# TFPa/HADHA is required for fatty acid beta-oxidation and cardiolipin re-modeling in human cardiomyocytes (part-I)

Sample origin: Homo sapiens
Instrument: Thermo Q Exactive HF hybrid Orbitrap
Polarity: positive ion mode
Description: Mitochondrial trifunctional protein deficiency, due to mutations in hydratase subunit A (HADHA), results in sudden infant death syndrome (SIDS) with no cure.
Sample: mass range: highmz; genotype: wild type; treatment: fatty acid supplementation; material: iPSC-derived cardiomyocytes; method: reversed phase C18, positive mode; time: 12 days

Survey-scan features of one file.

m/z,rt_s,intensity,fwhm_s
1244.0055,621,6.8e4,5
1608.3734,621,3.4e4,3
1528.3288,621,2.5e4,3
1786.5105,622,7.4e4,5
1679.5124,622,4.2e4,3
1609.3785,622,3.8e4,3
1634.3875,622,3.6e4,2
1705.5272,622,8.0e4,3
1270.0210,622,7.7e4,5
1731.5425,623,9.2e4,3
1271.0246,623,6.9e4,5
1839.5477,623,6.3e4,5
1812.5284,623,5.6e4,5
1757.5589,623,5.3e4,3
1297.0411,624,4.3e4,6
1838.5448,624,4.2e4,5
1864.5610,624,2.7e4,4
1296.0374,625,4.5e4,7
1425.3954,631,1.3e5,4
1424.3944,631,9.0e4,4
1322.0566,633,2.8e4,5
1840.5622,634,1.3e5,3
1814.5473,634,1.1e5,4
1866.5782,634,7.5e4,4
1893.5968,635,3.0e4,4
1840.5628,640,5.5e4,3
1814.5469,640,5.4e4,3
1322.0570,640,2.9e4,3
1220.0049,641,6.2e4,3
1712.4940,641,5.7e4,2
1738.5094,641,2.4e5,3
1694.4915,642,5.2e4,3
1734.5637,642,3.3e4,2
1759.5727,642,4.4e4,2
1790.5397,642,2.2e5,3
1246.0188,642,1.2e5,5
1720.5110,642,6.3e4,4
1631.5098,642,5.5e4,3
1843.5788,642,5.4e4,4
1785.5897,642,3.2e4,2
1816.5568,643,9.9e4,4
1455.3134,643,6.4e4,4
1746.5181,643,3.6e4,3
1678.4500,643,3.2e4,4
1948.3393,643,2.6e4,3
1704.4676,643,6.3e4,3
1831.4271,643,6.3e4,4
1891.3878,643,4.3e4,4
1746.4492,643,3.8e4,2
1804.4063,643,3.1e4,3
1974.7887,643,2.9e4,4
1273.0383,643,7.5e4,7
1730.4833,643,7.3e4,4
1454.3115,643,5.6e4,3
1707.4702,643,3.0e4,3
1949.7785,644,7.4e4,4
1748.4571,644,4.0e4,4
1856.4379,644,3.6e4,4
1918.3994,644,3.2e4,3
1869.6000,644,2.5e4,4
1293.2187,644,2.0e5,4
1757.4982,644,7.8e4,4
1772.4551,644,7.7e4,3
1798.4793,644,6.4e4,3
1273.1616,644,5.8e4,5
1975.7893,644,5.0e4,4
1830.4213,644,4.8e4,4
1714.7772,644,3.3e4,3
1924.7624,644,2.9e4,5
1688.7582,644,2.8e4,3
1914.4014,644,2.7e4,3
1716.7842,644,2.7e4,3
1467.0046,644,2.6e4,4
1303.2087,644,3.0e4,4
1941.4215,644,2.6e4,5
1943.4224,644,2.5e4,4
1883.4633,645,3.6e4,4
1267.2025,645,2.8e4,3
1558.3726,645,7.3e4,5
1824.5030,645,3.9e4,4
1917.4028,645,3.8e4,4
1741.8053,645,3.1e4,4
1276.1905,645,2.9e4,4
1922.7533,645,2.8e4,4
1761.5855,645,2.5e5,3
1532.3570,645,2.4e5,4
1272.0350,645,8.3e4,7
1787.6019,645,7.8e4,4
1272.1572,645,6.3e4,5
1756.4971,645,6.1e4,4
1950.7793,645,5.4e4,4
1948.7761,645,4.9e4,4
1739.5967,645,4.7e4,2
1782.5127,645,3.4e4,5
1860.4469,645,3.2e4,4
1944.4203,645,2.5e4,3
1942.4211,645,3.3e4,4
1274.1639,645,3.2e4,5
1882.4571,645,3.2e4,4
1504.4087,647,4.9e4,4
